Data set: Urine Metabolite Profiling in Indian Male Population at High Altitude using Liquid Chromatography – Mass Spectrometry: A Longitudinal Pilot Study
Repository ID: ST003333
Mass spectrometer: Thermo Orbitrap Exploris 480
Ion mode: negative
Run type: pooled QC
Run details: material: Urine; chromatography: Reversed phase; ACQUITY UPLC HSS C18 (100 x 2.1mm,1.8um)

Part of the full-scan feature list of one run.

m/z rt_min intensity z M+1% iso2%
589.1866 4.40 4.1e6 - - -
263.9996 4.40 2.8e6 - - -
652.1501 4.40 2.7e6 - - -
528.1674 4.40 2.6e6 - - -
244.9753 4.40 2.4e6 - - -
420.1578 4.40 2.3e6 - - -
290.0693 4.40 2.2e6 - - -
565.1004 4.42 1.8e7 1 22 15
254.1138 4.42 1.8e7 1 10 -
129.0555 4.42 1.6e7 1 8 -
607.1255 4.42 1.1e7 1 32 -
203.0819 4.42 1.1e7 - - -
264.0902 4.42 1.0e7 - - -
128.0350 4.42 9.4e6 - - -
157.0498 4.42 6.3e6 - - -
433.0067 4.42 4.0e6 - - -
245.1386 4.42 3.8e6 - - -
552.1818 4.42 3.2e6 - - -
391.1231 4.42 3.2e6 - - -
332.0436 4.42 3.0e6 - - -
205.0169 4.42 3.0e6 - - -
333.0752 4.42 3.0e6 - - -
323.1159 4.42 2.8e6 - - -
415.1232 4.42 2.5e6 - - -
283.0457 4.42 2.5e6 - - -
650.1538 4.42 2.5e6 - - -
143.0710 4.42 2.3e6 - - -
143.0346 4.43 9.5e6 - - -
126.0309 4.43 9.2e6 - - -
417.1389 4.43 3.6e6 1 30 -
608.2079 4.43 2.8e6 - - -
343.0956 4.43 2.2e6 - - -
331.0595 4.45 1.3e7 - - -
284.1243 4.45 8.9e6 1 15 -
366.0817 4.45 5.0e6 - - -
367.0359 4.45 4.5e6 - - -
277.0378 4.45 4.3e6 - - -
163.0395 4.45 4.1e6 - - -
116.0715 4.45 3.7e6 - - -
219.1231 4.45 3.6e6 - - -
329.0504 4.45 3.5e6 - - -
272.0225 4.45 3.1e6 - - -
321.0275 4.45 2.6e6 - - -
259.1290 4.47 1.7e7 1 12 -
167.0344 4.47 1.1e7 - - -
457.1271 4.47 1.0e7 1 26 -
343.1021 4.47 8.7e6 1 18 -
285.1446 4.47 8.5e6 - - -
503.0484 4.47 3.5e6 - - -
214.9649 4.47 3.2e6 - - -
291.1076 4.47 3.2e6 - - -
255.9913 4.47 2.9e6 - - -
500.0708 4.47 2.2e6 - - -
179.0456 4.48 1.3e7 - - -
173.9906 4.48 1.3e7 - - -
128.0351 4.48 1.0e7 1 8 -
113.0606 4.48 1.0e7 - - -
291.0171 4.48 1.0e7 - - -
433.1268 4.48 4.0e6 - - -
368.9707 4.48 3.9e6 - - -
233.1023 4.48 3.6e6 - - -
459.1426 4.48 3.3e6 - - -
420.9892 4.48 2.5e6 - - -
222.9911 4.48 2.3e6 - - -
873.3441 4.50 1.7e7 1 41 13
1047.3420 4.50 8.9e6 1 44 -
277.1283 4.50 8.0e6 - - -
327.0711 4.50 7.5e6 - - -
270.0070 4.50 5.3e6 - - -
472.1570 4.50 4.1e6 - - -
346.9888 4.50 3.8e6 - - -
501.0689 4.50 3.6e6 - - -
135.0561 4.50 3.1e6 - - -
393.0781 4.50 2.6e6 - - -
221.0481 4.50 2.3e6 - - -
475.0535 4.52 1.8e7 1 19 -
189.0762 4.52 1.6e7 1 8 -
566.1165 4.52 1.0e7 1 17 -
311.0762 4.52 5.7e6 - - -
392.1184 4.52 4.4e6 - - -
179.0569 4.52 4.2e6 - - -
292.0851 4.52 4.0e6 - - -
296.0225 4.52 3.7e6 - - -
333.0817 4.52 3.7e6 - - -
444.0415 4.52 3.4e6 - - -
593.1526 4.52 3.0e6 - - -
531.0797 4.52 2.8e6 - - -
370.0766 4.53 1.9e7 1 18 -
219.0866 4.53 1.1e7 - - -
544.0748 4.53 1.1e7 - - -
126.9857 4.53 1.0e7 - - -
217.0169 4.53 9.7e6 - - -
170.9753 4.53 8.4e6 - - -
301.0555 4.53 7.6e6 1 15 -
256.0277 4.53 7.6e6 - - -
435.0046 4.53 7.3e6 - - -
252.9474 4.53 4.7e6 - - -
456.9864 4.53 3.2e6 - - -
549.1266 4.53 3.2e6 1 43 -
485.0746 4.53 3.1e6 - - -
395.1179 4.53 2.9e6 - - -
229.9757 4.53 2.4e6 - - -
569.1159 4.53 2.2e6 - - -
340.9630 4.55 1.3e7 - - -
632.0905 4.55 1.1e7 1 29 -
586.0854 4.55 7.1e6 - - -
545.0022 4.55 5.5e6 - - -
254.1025 4.55 4.9e6 - - -
262.0060 4.55 3.7e6 - - -
637.1425 4.55 3.7e6 - - -
563.0694 4.55 3.6e6 - - -
312.0174 4.55 3.5e6 - - -
395.0275 4.55 3.4e6 - - -
203.9965 4.55 2.6e6 - - -
601.0797 4.55 2.5e6 - - -
173.0006 4.55 2.5e6 - - -
563.1057 4.55 2.3e6 - - -
121.0293 4.57 8.7e6 - - -
277.0014 4.57 6.7e6 - - -
540.0469 4.57 6.0e6 - - -
530.0957 4.57 4.6e6 - - -
100.0039 4.57 4.5e6 - - -
347.0872 4.57 3.7e6 - - -
172.9974 4.57 3.6e6 - - -
823.1519 4.57 2.8e6 - - -
274.9857 4.57 2.6e6 - - -
443.0638 4.57 2.5e6 - - -
259.9987 4.57 2.2e6 - - -
137.0604 4.57 2.1e6 - - -
354.0817 4.58 1.4e7 1 23 -
493.0100 4.58 8.3e6 - - -
183.0293 4.58 6.3e6 - - -
226.3889 4.58 4.9e6 - - -
616.0958 4.58 3.8e6 - - -
263.0221 4.58 3.4e6 - - -
639.1954 4.58 2.7e6 - - -
246.0974 4.58 2.4e6 - - -
175.0968 4.60 1.2e7 1 8 -
277.0378 4.60 8.6e6 - - -
442.0798 4.60 7.9e6 1 32 -
654.2131 4.60 7.3e6 - - -
542.1431 4.60 5.3e6 - - -
372.0744 4.60 4.7e6 - - -
263.1127 4.60 2.9e6 - - -
168.0060 4.60 2.9e6 - - -
300.1214 4.60 2.6e6 - - -
327.1076 4.60 2.6e6 - - -
342.0818 4.62 1.6e7 1 15 -
397.0908 4.62 9.5e6 - - -
151.0396 4.62 8.5e6 - - -
268.0817 4.62 8.2e6 1 20 -
516.0801 4.62 6.4e6 - - -
278.0694 4.62 5.1e6 - - -
657.2127 4.62 4.7e6 - - -
279.0534 4.62 4.5e6 - - -
517.1116 4.62 3.8e6 - - -
332.0435 4.62 3.2e6 - - -
199.0605 4.62 2.9e6 - - -
310.0415 4.62 2.6e6 - - -
619.0952 4.62 2.6e6 - - -
347.1336 4.62 2.4e6 - - -
547.1585 4.63 1.1e7 1 20 -
383.0970 4.63 7.6e6 - - -
160.0398 4.63 6.6e6 - - -
335.1337 4.63 3.4e6 - - -
214.1077 4.63 3.2e6 - - -
327.0711 4.63 3.0e6 - - -
541.1117 4.63 2.2e6 - - -
228.0328 4.65 1.5e7 - - -
261.0871 4.65 1.4e7 1 12 -
229.1186 4.65 1.2e7 - - -
459.1427 4.65 1.1e7 1 25 -
279.0977 4.65 1.1e7 1 16 -
253.1185 4.65 9.4e6 - - -
373.0763 4.65 9.2e6 1 18 -
385.1127 4.65 9.1e6 1 20 -
330.1660 4.65 6.0e6 - - -
518.1136 4.65 4.9e6 - - -
312.0715 4.65 3.1e6 - - -
557.0951 4.65 3.0e6 - - -
258.0975 4.65 2.3e6 - - -
180.0659 4.65 2.3e6 - - -
234.0797 4.67 1.1e7 - - -
529.1181 4.67 9.9e6 1 22 -
231.0866 4.67 9.7e6 - - -
303.0171 4.67 9.6e6 - - -
217.0169 4.67 7.8e6 - - -
345.0814 4.67 7.1e6 1 23 -
291.0977 4.67 6.8e6 - - -
194.0816 4.67 4.2e6 - - -
187.0969 4.67 4.1e6 - - -
373.1127 4.67 3.5e6 - - -
241.1073 4.67 3.3e6 - - -
347.1699 4.67 2.9e6 - - -
248.0953 4.67 2.9e6 - - -
426.1027 4.67 2.8e6 - - -
306.9942 4.67 2.4e6 - - -
307.1388 4.67 2.2e6 - - -
268.0276 4.68 1.2e7 1 11 -
182.0275 4.68 7.6e6 - - -
244.9753 4.68 6.7e6 - - -
688.1353 4.68 5.5e6 1 39 -
343.0658 4.68 5.2e6 - - -
324.0221 4.68 5.0e6 - - -
259.1291 4.68 4.9e6 - - -
366.0818 4.68 4.4e6 - - -
246.0797 4.68 4.1e6 - - -
318.0644 4.68 3.9e6 - - -
436.1445 4.68 3.7e6 - - -
415.1596 4.68 3.6e6 - - -
374.1556 4.68 3.1e6 - - -
387.1284 4.68 2.8e6 - - -
159.0658 4.68 2.6e6 - - -
375.1283 4.70 1.9e7 1 18 -
401.1439 4.70 1.5e7 1 17 -
225.0761 4.70 1.3e7 1 12 -
209.0672 4.70 9.3e6 - - -
329.0803 4.70 5.6e6 - - -
216.0870 4.70 4.2e6 - - -
302.0330 4.70 3.1e6 - - -
331.1025 4.70 2.8e6 - - -
228.0870 4.72 1.8e7 - - -
335.0974 4.72 1.6e7 1 13 -
256.1182 4.72 1.5e7 - - -
215.0918 4.72 1.1e7 1 12 -
109.0293 4.72 9.2e6 - - -
245.0117 4.72 8.9e6 - - -
213.0761 4.72 8.2e6 1 11 -
389.1077 4.72 4.3e6 1 25 -
208.0608 4.72 3.2e6 - - -
304.0851 4.72 2.9e6 - - -
198.0766 4.72 2.8e6 - - -
226.0714 4.72 2.5e6 - - -
242.9960 4.73 9.5e6 1 9 -
519.0731 4.73 6.5e6 - - -
718.1457 4.73 5.2e6 1 38 -
340.0709 4.73 5.1e6 - - -
403.1958 4.73 4.8e6 1 31 -
366.1215 4.73 3.6e6 - - -
237.0066 4.73 3.6e6 - - -
624.1948 4.73 3.5e6 - - -
507.1093 4.73 2.8e6 - - -
650.2106 4.73 2.7e6 - - -
259.9861 4.73 2.7e6 - - -
519.1070 4.75 1.1e7 - - -
497.1252 4.75 1.1e7 - - -
230.0120 4.75 9.3e6 - - -
249.0586 4.75 5.3e6 - - -
606.1477 4.75 4.4e6 - - -
487.1012 4.75 3.1e6 - - -
346.0259 4.75 2.9e6 - - -
652.2628 4.75 2.5e6 - - -
270.0409 4.75 2.3e6 - - -
586.1217 4.77 9.8e6 - - -
215.9965 4.77 9.8e6 - - -
510.0728 4.77 5.8e6 - - -
626.2104 4.77 3.5e6 - - -
480.0621 4.77 2.8e6 - - -
327.0712 4.77 2.7e6 - - -
187.0064 4.77 2.2e6 - - -
454.0910 4.78 1.7e7 1 25 -
292.0851 4.78 1.4e7 1 13 -
272.0225 4.78 1.4e7 - - -
337.0555 4.78 1.2e7 1 13 -
395.0275 4.78 9.3e6 1 12 -
137.0241 4.78 5.5e6 - - -
415.1231 4.78 4.6e6 - - -
461.1760 4.78 2.4e6 - - -
363.1073 4.80 9.2e6 - - -
285.0606 4.80 7.8e6 1 11 -
401.1074 4.80 5.3e6 - - -
577.2166 4.80 5.1e6 - - -
115.0399 4.80 5.1e6 - - -
355.1021 4.80 4.8e6 - - -
157.0865 4.80 4.0e6 - - -
568.1684 4.80 3.8e6 - - -
227.0553 4.80 2.7e6 - - -
333.1545 4.80 2.6e6 - - -
336.1190 4.81 1.5e7 1 16 -
139.0397 4.81 1.0e7 1 10 -
648.2600 4.81 9.3e6 - - -
346.0589 4.81 6.1e6 - - -
581.1163 4.81 4.2e6 - - -
417.0694 4.81 2.8e6 - - -
560.1536 4.81 2.8e6 - - -
559.1697 4.81 2.2e6 - - -
590.1642 4.83 1.2e7 1 24 -
261.0871 4.83 9.5e6 1 15 -
129.0554 4.83 8.8e6 1 10 -
219.9957 4.83 6.3e6 - - -
502.1484 4.83 5.9e6 - - -
201.1125 4.83 4.4e6 - - -
214.1078 4.83 3.5e6 - - -
557.1541 4.83 3.3e6 - - -
364.1269 4.83 3.2e6 - - -
426.1172 4.83 2.9e6 - - -
307.1025 4.83 2.6e6 - - -
318.1084 4.83 2.3e6 - - -
279.0976 4.85 1.0e7 - - -
296.0621 4.85 7.5e6 1 9 -
212.0016 4.85 7.0e6 - - -
254.1025 4.85 5.7e6 - - -
230.1025 4.85 4.5e6 - - -
201.0762 4.85 3.8e6 - - -
415.1596 4.85 3.6e6 - - -
177.0221 4.85 3.4e6 - - -
233.1022 4.85 3.2e6 - - -
263.0221 4.85 2.7e6 - - -
291.0170 4.86 1.7e7 1 13 -
389.1075 4.86 1.3e7 1 17 -
217.1074 4.86 1.1e7 - - -
171.0657 4.86 5.9e6 - - -
275.1127 4.86 3.8e6 - - -
405.2115 4.86 3.0e6 - - -
197.8072 4.86 2.4e6 - - -
273.1447 4.88 1.4e7 - - -
182.0452 4.88 1.2e7 - - -
138.0557 4.88 1.1e7 - - -
144.0451 4.88 8.3e6 - - -
451.1455 4.88 6.7e6 - - -
314.1599 4.88 5.2e6 - - -
288.0537 4.88 5.0e6 - - -
161.0814 4.88 3.8e6 - - -
280.0852 4.88 3.5e6 - - -
229.1185 4.88 3.4e6 - - -
372.0922 4.88 3.1e6 - - -
222.0763 4.88 2.9e6 - - -
597.2217 4.90 1.8e7 1 32 -
243.1229 4.90 7.0e6 - - -
221.0117 4.90 5.6e6 - - -
655.2332 4.90 4.2e6 - - -
673.1395 4.90 3.5e6 - - -
581.1427 4.90 3.3e6 - - -
369.1177 4.90 3.3e6 - - -
509.0924 4.90 3.2e6 - - -
365.1439 4.90 2.9e6 - - -
216.1234 4.90 2.8e6 - - -
144.0299 4.90 2.7e6 - - -
638.1640 4.91 1.2e7 - - -
409.0367 4.91 1.1e7 - - -
653.1637 4.91 1.1e7 - - -
454.0909 4.91 1.1e7 - - -
781.2147 4.91 9.0e6 - - -
199.0969 4.91 8.4e6 1 14 -
573.0837 4.91 7.9e6 - - -
341.0865 4.91 7.5e6 - - -
645.1952 4.91 6.1e6 1 17 -
303.0613 4.91 3.2e6 - - -
540.0734 4.91 3.1e6 - - -
334.1319 4.91 3.0e6 - - -
687.2055 4.91 2.7e6 - - -
673.2268 4.91 2.6e6 - - -
561.0834 4.91 2.1e6 - - -
558.1234 4.93 1.7e7 1 25 -
415.1231 4.93 1.2e7 1 30 -
423.0224 4.93 7.4e6 1 14 -
545.0888 4.93 5.8e6 1 45 -
391.1232 4.93 5.6e6 - - -
307.0926 4.93 5.0e6 - - -
667.1790 4.93 3.2e6 - - -
713.2210 4.93 3.2e6 1 55 -
151.0608 4.93 3.1e6 - - -
576.1749 4.93 3.0e6 - - -
689.2215 4.93 2.4e6 - - -
399.0378 4.93 2.4e6 - - -
297.0542 4.93 2.3e6 - - -
211.0605 4.95 1.7e7 - - -
240.0506 4.95 1.5e7 - - -
554.1254 4.95 1.3e7 - - -
157.0501 4.95 1.2e7 - - -
325.0346 4.95 1.1e7 - - -
186.0554 4.95 1.1e7 - - -
439.1343 4.95 8.6e6 - - -
189.1126 4.95 7.8e6 - - -
162.0225 4.95 6.9e6 - - -
615.2179 4.95 5.3e6 - - -
245.1287 4.95 4.3e6 - - -
321.1181 4.95 3.8e6 - - -
371.1333 4.95 3.1e6 - - -
463.0536 4.97 1.6e7 1 21 -
210.0401 4.97 8.3e6 - - -
203.0919 4.97 7.3e6 - - -
393.1323 4.97 6.8e6 - - -
264.0981 4.97 6.5e6 - - -
179.0342 4.97 5.2e6 - - -
357.1179 4.97 4.8e6 - - -
221.0924 4.97 2.6e6 - - -
127.0398 4.97 2.5e6 - - -
185.0813 4.97 2.3e6 - - -
401.1439 4.98 1.8e7 1 26 -
249.0066 4.98 1.5e7 - - -
245.0117 4.98 1.4e7 1 14 -
180.0118 4.98 1.3e7 - - -
309.0541 4.98 1.3e7 - - -
361.1491 4.98 1.1e7 1 27 -
126.0306 4.98 1.1e7 - - -
424.1864 4.98 1.1e7 - - -
233.1023 4.98 1.1e7 - - -
324.0715 4.98 1.1e7 - - -
258.0433 4.98 7.6e6 - - -
